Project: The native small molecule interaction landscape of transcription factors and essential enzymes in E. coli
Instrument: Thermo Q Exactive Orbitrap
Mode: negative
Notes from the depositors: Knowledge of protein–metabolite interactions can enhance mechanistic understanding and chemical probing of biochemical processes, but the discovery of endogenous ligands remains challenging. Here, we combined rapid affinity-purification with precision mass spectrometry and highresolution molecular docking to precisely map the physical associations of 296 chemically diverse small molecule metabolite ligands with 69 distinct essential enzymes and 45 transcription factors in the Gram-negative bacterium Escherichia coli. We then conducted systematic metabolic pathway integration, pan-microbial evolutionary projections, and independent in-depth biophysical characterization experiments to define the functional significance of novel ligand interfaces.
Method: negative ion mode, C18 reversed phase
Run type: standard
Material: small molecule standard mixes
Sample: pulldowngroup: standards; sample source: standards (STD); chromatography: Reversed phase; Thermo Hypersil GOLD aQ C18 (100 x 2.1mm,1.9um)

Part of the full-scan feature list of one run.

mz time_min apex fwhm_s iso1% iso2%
313.950 0.49 8.9e4 6 - -
161.947 0.49 7.8e4 15 - -
424.934 0.49 5.1e4 5 - -
562.929 0.51 1.2e5 3 - -
196.976 0.51 1.1e5 4 - -
421.863 0.51 7.9e4 12 - -
309.910 0.51 7.7e4 14 - -
394.891 0.51 4.9e4 24 - -
582.890 0.51 4.4e4 4 - -
407.880 0.51 4.0e4 8 - -
776.840 0.53 1.1e5 5 - -
794.733 0.53 8.9e4 12 - -
305.051 0.53 7.6e4 13 - -
602.807 0.53 4.7e4 6 - -
924.691 0.53 4.6e4 9 - -
816.756 0.54 1.2e5 8 - -
577.802 0.54 1.1e5 10 - -
504.878 0.54 1.1e5 11 - -
743.788 0.54 9.2e4 6 76 -
442.860 0.54 8.9e4 12 - -
666.791 0.54 8.7e4 10 - -
634.837 0.54 8.3e4 9 - -
642.782 0.54 8.0e4 8 - -
792.789 0.54 7.3e4 12 - -
752.277 0.54 7.2e4 6 61 -
440.356 0.54 7.2e4 5 61 -
630.309 0.54 7.2e4 6 - -
837.716 0.54 7.1e4 5 54 -
513.323 0.54 7.1e4 7 - -
421.894 0.54 6.7e4 13 - -
650.771 0.54 6.6e4 9 - -
778.755 0.54 6.3e4 12 - -
687.299 0.54 6.1e4 6 131 -
193.925 0.54 5.9e4 17 - -
336.879 0.54 5.9e4 15 - -
340.889 0.54 5.2e4 8 - -
405.915 0.54 4.9e4 10 - -
192.167 0.54 4.5e4 11 - -
798.746 0.56 1.2e5 10 38 -
425.847 0.56 1.1e5 15 - -
583.799 0.56 1.0e5 8 - -
782.767 0.56 7.4e4 13 - -
654.809 0.56 6.0e4 11 - -
506.875 0.56 5.8e4 13 - -
244.946 0.56 5.1e4 17 - -
572.798 0.56 4.9e4 30 - -
413.857 0.56 4.8e4 5 - -
166.992 0.56 4.7e4 24 - -
303.911 0.56 4.5e4 5 - -
670.785 0.56 4.3e4 9 - -
499.822 0.56 4.3e4 7 - -
282.907 0.56 4.1e4 40 - -
264.927 0.56 4.1e4 5 - -
542.823 0.56 3.9e4 12 - -
419.990 0.57 1.1e5 4 - -
328.880 0.57 8.4e4 12 - -
552.846 0.57 8.4e4 12 - -
923.848 0.57 7.9e4 4 - -
578.844 0.57 7.2e4 8 - -
662.831 0.57 6.3e4 7 - -
636.833 0.57 6.2e4 7 - -
322.941 0.57 6.0e4 20 - -
766.737 0.57 5.8e4 15 - -
671.729 0.57 5.2e4 7 - -
702.774 0.57 4.2e4 5 - -
713.757 0.57 4.0e4 4 - -
313.855 0.59 1.2e5 10 - -
279.894 0.59 1.1e5 15 - -
310.857 0.59 1.1e5 11 - -
305.055 0.59 9.5e4 16 - -
318.890 0.59 8.8e4 12 - -
840.717 0.59 8.8e4 8 - -
584.798 0.59 8.7e4 9 - -
556.801 0.59 8.7e4 11 - -
297.877 0.59 8.4e4 8 - -
402.856 0.59 8.3e4 13 - -
302.952 0.59 8.1e4 10 - -
504.835 0.59 8.1e4 9 - -
171.011 0.59 7.7e4 4 - -
432.909 0.59 7.6e4 13 - -
327.861 0.59 7.6e4 35 - -
684.761 0.59 7.5e4 10 - -
528.797 0.59 7.4e4 6 - -
521.810 0.59 7.2e4 6 - -
562.796 0.59 7.0e4 8 - -
814.718 0.59 6.9e4 7 - -
567.823 0.59 6.7e4 9 - -
182.895 0.59 6.5e4 14 - -
442.841 0.59 6.5e4 30 - -
980.647 0.59 6.5e4 8 - -
850.690 0.59 6.2e4 8 - -
964.669 0.59 6.1e4 6 - -
812.759 0.59 6.1e4 6 - -
426.839 0.59 6.1e4 22 - -
521.312 0.59 5.9e4 6 - -
465.318 0.59 5.9e4 5 - -
463.830 0.59 5.3e4 7 - -
928.702 0.59 5.2e4 7 - -
842.718 0.59 5.0e4 6 - -
423.888 0.59 5.0e4 17 - -
715.749 0.59 4.9e4 8 - -
843.714 0.59 4.8e4 6 - -
182.945 0.59 4.3e4 22 - -
295.888 0.59 4.0e4 16 - -
505.805 0.59 3.9e4 4 - -
620.803 0.61 1.0e5 13 - -
682.764 0.61 9.7e4 9 - -
668.730 0.61 8.9e4 8 - -
304.771 0.61 8.7e4 14 - -
448.345 0.61 8.4e4 8 - -
276.896 0.61 8.0e4 14 - -
524.849 0.61 7.9e4 13 - -
612.771 0.61 7.6e4 13 - -
466.840 0.61 7.5e4 12 - -
669.789 0.61 7.1e4 8 - -
364.864 0.61 7.0e4 8 - -
468.875 0.61 6.9e4 13 - -
772.739 0.61 6.8e4 6 - -
387.987 0.61 6.7e4 9 - -
406.892 0.61 6.5e4 17 - -
458.838 0.61 6.5e4 11 - -
463.817 0.61 6.1e4 7 - -
608.831 0.61 6.0e4 20 - -
579.802 0.61 6.0e4 6 - -
688.796 0.61 5.8e4 6 - -
471.816 0.61 5.7e4 6 - -
330.877 0.61 5.4e4 10 - -
523.853 0.61 5.2e4 8 - -
412.865 0.61 5.2e4 12 - -
322.992 0.61 4.5e4 8 - -
624.810 0.62 1.0e5 15 - -
324.881 0.62 1.0e5 17 - -
292.913 0.62 9.4e4 31 - -
478.873 0.62 8.8e4 23 - -
610.939 0.62 8.7e4 4 - -
584.778 0.62 6.7e4 10 - -
600.860 0.62 5.7e4 7 - -
646.783 0.62 5.7e4 31 - -
782.715 0.62 5.4e4 8 - -
440.814 0.62 5.2e4 10 - -
364.892 0.64 1.0e5 23 - -
706.928 0.64 8.6e4 4 - -
355.047 0.64 6.8e4 4 - -
426.950 0.64 6.7e4 29 - -
160.981 0.64 4.5e4 9 - -
159.981 0.64 4.3e4 17 - -
350.860 0.64 3.6e4 17 - -
892.732 0.65 9.2e4 14 - -
175.016 0.65 7.6e4 24 - -
854.889 0.65 6.6e4 4 - -
458.886 0.65 5.8e4 7 - -
272.899 0.65 4.8e4 22 - -
523.934 0.67 1.2e5 5 - -
746.797 0.67 1.1e5 8 - -
506.851 0.67 1.0e5 7 - -
489.826 0.67 9.8e4 8 - -
590.839 0.67 9.7e4 8 - -
461.964 0.67 9.6e4 4 - -
439.982 0.67 9.2e4 4 - -
653.892 0.67 8.8e4 4 - -
282.084 0.67 8.6e4 4 - -
492.831 0.67 8.2e4 8 - -
736.774 0.67 8.1e4 7 - -
522.807 0.67 7.5e4 15 - -
470.903 0.67 6.7e4 7 - -
521.829 0.67 5.5e4 5 - -
522.008 0.67 5.5e4 30 - -
602.806 0.67 5.2e4 7 - -
620.818 0.67 5.0e4 7 - -
510.827 0.67 4.4e4 16 - -
164.997 0.67 3.9e4 20 - -
192.928 0.67 3.6e4 8 - -
716.778 0.67 3.3e4 4 - -
396.918 0.67 2.7e4 20 - -
489.282 0.67 2.7e4 18 - -
503.983 0.69 1.2e5 5 - -
574.824 0.69 1.2e5 5 - -
221.988 0.69 1.1e5 11 - -
192.993 0.69 1.1e5 22 - -
424.911 0.69 1.1e5 5 - -
649.918 0.69 1.0e5 4 - -
460.882 0.69 9.4e4 8 - -
272.924 0.69 8.9e4 9 - -
388.873 0.69 8.9e4 7 - -
830.761 0.69 8.8e4 5 - -
175.982 0.69 8.8e4 11 - -
684.826 0.69 8.8e4 5 - -
720.745 0.69 8.7e4 7 - -
520.831 0.69 8.7e4 6 - -
414.889 0.69 8.5e4 6 - -
444.865 0.69 8.4e4 6 - -
562.837 0.69 7.7e4 9 - -
406.906 0.69 7.3e4 16 - -
591.922 0.69 7.3e4 4 - -
346.902 0.69 7.2e4 11 - -
209.949 0.69 7.2e4 5 - -
674.804 0.69 6.7e4 6 - -
768.791 0.69 6.6e4 5 - -
704.768 0.69 6.5e4 10 - -
586.818 0.69 6.1e4 5 - -
